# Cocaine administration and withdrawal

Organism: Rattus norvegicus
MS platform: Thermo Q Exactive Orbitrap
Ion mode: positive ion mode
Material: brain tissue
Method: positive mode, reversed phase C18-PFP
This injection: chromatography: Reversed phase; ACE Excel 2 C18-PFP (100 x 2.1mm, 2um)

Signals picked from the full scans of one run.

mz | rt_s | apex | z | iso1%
185.1 | 155 | 8.5e6 | 1 | 21
368.8 | 155 | 3.1e6 | 1 | 17
201.9 | 155 | 1.2e6 | 1 | 10
261.2 | 155 | 4.0e5 | 1 | 12
390.9 | 155 | 2.6e5 | 1 | 24
385.5 | 155 | 2.1e5 | 1 | 15
207.2 | 155 | 1.8e5 | - | -
444.7 | 155 | 1.6e5 | - | -
190.1 | 156 | 6.5e5 | - | -
368.0 | 156 | 4.9e5 | - | -
201.3 | 156 | 2.3e5 | - | -
150.2 | 157 | 2.2e5 | - | -
531.6 | 157 | 3.0e5 | - | -
399.1 | 157 | 2.5e5 | - | -
524.0 | 157 | 2.4e5 | - | -
401.8 | 158 | 2.4e5 | - | -
566.7 | 158 | 1.6e5 | - | -
415.7 | 159 | 2.4e6 | 1 | 16
567.1 | 159 | 4.7e5 | - | -
453.8 | 159 | 1.9e5 | 1 | 10
755.4 | 159 | 1.9e5 | 1 | 29
357.1 | 159 | 2.7e6 | 1 | 20
414.0 | 159 | 4.4e5 | - | -
831.0 | 159 | 3.0e5 | 1 | 47
344.2 | 160 | 5.2e5 | 1 | 16
96.2 | 160 | 2.1e5 | - | -
725.1 | 160 | 1.6e5 | - | -
580.2 | 160 | 1.6e5 | - | -
235.2 | 161 | 1.1e6 | 1 | 16
627.8 | 161 | 2.0e5 | 1 | 17
529.8 | 161 | 1.5e5 | 1 | 28
488.7 | 162 | 4.2e5 | - | -
651.2 | 162 | 2.6e5 | - | -
502.5 | 162 | 1.8e5 | - | -
268.0 | 162 | 2.2e5 | 1 | 15
251.1 | 163 | 1.9e5 | 1 | 19
674.5 | 163 | 1.5e5 | - | -
429.8 | 163 | 1.5e5 | - | -
302.3 | 163 | 3.8e5 | 1 | 15
597.9 | 163 | 1.5e5 | - | -
644.1 | 164 | 1.9e5 | - | -
362.0 | 164 | 4.9e6 | 1 | 17
364.1 | 164 | 1.7e6 | 1 | 16
200.1 | 164 | 4.6e7 | 1 | 10
202.1 | 164 | 1.4e7 | 1 | 10
398.7 | 164 | 1.3e6 | 1 | 33
400.7 | 164 | 7.7e5 | 1 | 22
931.6 | 165 | 6.1e5 | 1 | 30
874.6 | 165 | 5.5e5 | - | -
699.0 | 165 | 5.0e5 | - | -
154.2 | 165 | 2.0e5 | - | -
559.5 | 165 | 5.6e5 | - | -
438.1 | 165 | 2.3e5 | 1 | 16
466.4 | 165 | 1.7e5 | - | -
670.3 | 166 | 2.4e5 | - | -
656.6 | 166 | 3.6e6 | - | -
525.5 | 166 | 1.9e6 | - | -
875.0 | 166 | 1.6e6 | - | -
716.1 | 166 | 1.7e5 | 1 | 54
502.9 | 166 | 4.6e5 | 1 | 9
669.8 | 166 | 3.4e5 | - | -
495.7 | 167 | 6.7e5 | - | -
539.1 | 168 | 5.3e5 | 1 | 29
660.4 | 168 | 4.2e5 | - | -
245.1 | 168 | 2.3e5 | 1 | 17
643.0 | 168 | 1.6e5 | 1 | 32
563.6 | 169 | 1.7e5 | - | -
739.9 | 169 | 8.1e5 | - | -
592.2 | 169 | 6.2e5 | - | -
808.7 | 169 | 4.1e5 | 1 | 11
986.0 | 169 | 2.7e5 | 1 | 34
536.2 | 169 | 2.4e5 | - | -
493.6 | 169 | 2.2e5 | - | -
970.2 | 170 | 7.0e5 | - | -
388.2 | 170 | 5.4e5 | 1 | 19
652.3 | 170 | 1.8e5 | - | -
679.2 | 170 | 1.5e5 | - | -
492.2 | 170 | 6.6e5 | - | -
656.0 | 170 | 5.2e5 | - | -
486.3 | 170 | 3.4e5 | - | -
648.7 | 170 | 1.7e5 | - | -
648.1 | 171 | 4.3e5 | - | -
166.1 | 171 | 1.9e5 | - | -
510.0 | 171 | 8.9e5 | - | -
679.9 | 171 | 4.2e5 | - | -
605.3 | 171 | 2.0e5 | 1 | 21
698.3 | 171 | 1.7e5 | 1 | 34
509.3 | 171 | 1.6e5 | - | -
752.7 | 172 | 2.4e5 | 1 | 51
339.2 | 172 | 2.3e5 | - | -
532.6 | 172 | 1.9e5 | 1 | 23
377.3 | 172 | 4.9e6 | 1 | 19
635.0 | 173 | 5.3e5 | - | -
846.5 | 173 | 1.7e5 | - | -
789.7 | 174 | 6.4e5 | 1 | 9
592.5 | 174 | 1.6e6 | - | -
506.5 | 174 | 9.1e5 | 1 | 8
675.3 | 174 | 4.8e5 | 1 | 31
789.2 | 174 | 4.8e5 | - | -
474.3 | 174 | 4.4e5 | - | -
570.8 | 174 | 3.3e5 | - | -
760.5 | 174 | 2.7e5 | - | -
792.7 | 174 | 2.4e5 | - | -
546.9 | 174 | 1.5e5 | - | -
674.6 | 174 | 3.7e5 | - | -
793.3 | 175 | 6.3e5 | - | -
667.1 | 175 | 3.2e5 | - | -
811.5 | 175 | 2.5e5 | - | -
669.7 | 175 | 2.4e5 | 1 | 28
529.1 | 175 | 1.6e5 | - | -
810.9 | 175 | 3.5e5 | - | -
468.7 | 175 | 2.0e5 | 1 | 22
624.2 | 175 | 1.9e5 | - | -
624.7 | 175 | 1.7e5 | - | -
500.6 | 175 | 1.5e5 | 1 | 25
972.8 | 176 | 4.7e5 | 1 | 52
655.0 | 176 | 1.9e6 | - | -
818.0 | 176 | 1.4e6 | - | -
546.0 | 176 | 5.9e5 | - | -
675.8 | 176 | 2.7e5 | 1 | 28
375.2 | 176 | 1.9e5 | 1 | 20
818.5 | 176 | 2.1e6 | 1 | 19
567.2 | 176 | 2.9e5 | - | -
900.5 | 176 | 2.6e5 | 1 | 21
599.9 | 176 | 1.7e5 | - | -
642.0 | 177 | 6.0e5 | - | -
855.5 | 177 | 4.8e5 | 1 | 29
755.7 | 177 | 2.3e5 | 1 | 40
901.2 | 177 | 1.5e5 | - | -
244.1 | 177 | 9.4e6 | 1 | 14
246.1 | 177 | 9.1e6 | 1 | 10
513.9 | 177 | 4.1e5 | 1 | 15
642.4 | 177 | 2.8e5 | - | -
641.8 | 177 | 2.7e5 | - | -
488.7 | 177 | 2.3e5 | 1 | 30
439.8 | 177 | 2.2e5 | - | -
490.7 | 177 | 1.9e5 | - | -
440.9 | 177 | 1.8e5 | - | -
486.6 | 177 | 1.5e5 | - | -
197.1 | 178 | 1.5e5 | - | -
702.3 | 178 | 1.0e6 | 1 | 30
877.5 | 178 | 1.0e6 | 1 | 26
585.5 | 178 | 3.2e5 | 1 | 9
599.0 | 178 | 2.2e5 | - | -
195.9 | 178 | 1.9e5 | - | -
973.1 | 178 | 1.9e5 | 1 | 23
432.3 | 178 | 4.2e5 | 1 | 21
599.6 | 179 | 4.2e6 | - | -
799.0 | 179 | 2.0e6 | - | -
479.8 | 179 | 9.0e5 | - | -
798.3 | 179 | 2.2e5 | - | -
612.9 | 179 | 1.7e5 | - | -
651.2 | 179 | 1.6e5 | 1 | 51
638.5 | 180 | 6.9e5 | 1 | 17
595.8 | 180 | 5.3e5 | - | -
850.7 | 180 | 4.6e5 | 1 | 21
851.2 | 180 | 4.3e5 | - | -
511.1 | 180 | 3.4e5 | - | -
910.4 | 180 | 2.3e5 | - | -
632.6 | 180 | 1.5e5 | 1 | 60
682.9 | 181 | 7.9e5 | - | -
708.9 | 181 | 5.3e5 | 1 | 22
546.6 | 181 | 3.4e5 | - | -
909.7 | 181 | 2.4e5 | 1 | 43
531.9 | 181 | 2.2e5 | 1 | 21
352.3 | 181 | 1.6e5 | 1 | 20
794.4 | 182 | 1.6e6 | - | -
596.1 | 182 | 3.0e6 | - | -
477.1 | 182 | 5.7e5 | - | -
729.0 | 182 | 2.6e5 | - | -
590.3 | 182 | 3.3e5 | - | -
786.2 | 182 | 3.1e5 | - | -
595.3 | 182 | 2.8e5 | - | -
793.7 | 183 | 6.6e5 | - | -
603.7 | 183 | 3.7e5 | 1 | 28
558.2 | 183 | 3.2e5 | - | -
786.5 | 183 | 2.9e5 | - | -
237.1 | 183 | 2.6e5 | 1 | 18
214.1 | 183 | 2.0e5 | 1 | 19
679.4 | 183 | 5.9e5 | 1 | 9
743.9 | 183 | 4.3e5 | - | -
905.2 | 183 | 4.1e5 | - | -
543.7 | 183 | 2.7e5 | 1 | 13
754.4 | 184 | 6.5e5 | - | -
678.9 | 184 | 3.6e5 | - | -
713.5 | 184 | 1.6e5 | - | -
959.5 | 184 | 1.7e5 | - | -
767.6 | 184 | 6.7e5 | - | -
713.8 | 184 | 5.1e5 | - | -
639.8 | 184 | 3.4e5 | - | -
959.1 | 184 | 3.2e5 | 1 | 25
771.0 | 185 | 1.4e6 | 1 | 11
617.1 | 185 | 3.0e5 | - | -
770.3 | 185 | 1.7e5 | - | -
736.2 | 186 | 4.6e5 | - | -
476.3 | 186 | 4.4e5 | 1 | 30
981.5 | 186 | 2.4e5 | - | -
718.9 | 186 | 1.7e5 | 1 | 20
811.4 | 186 | 1.5e5 | - | -
589.0 | 186 | 2.0e5 | - | -
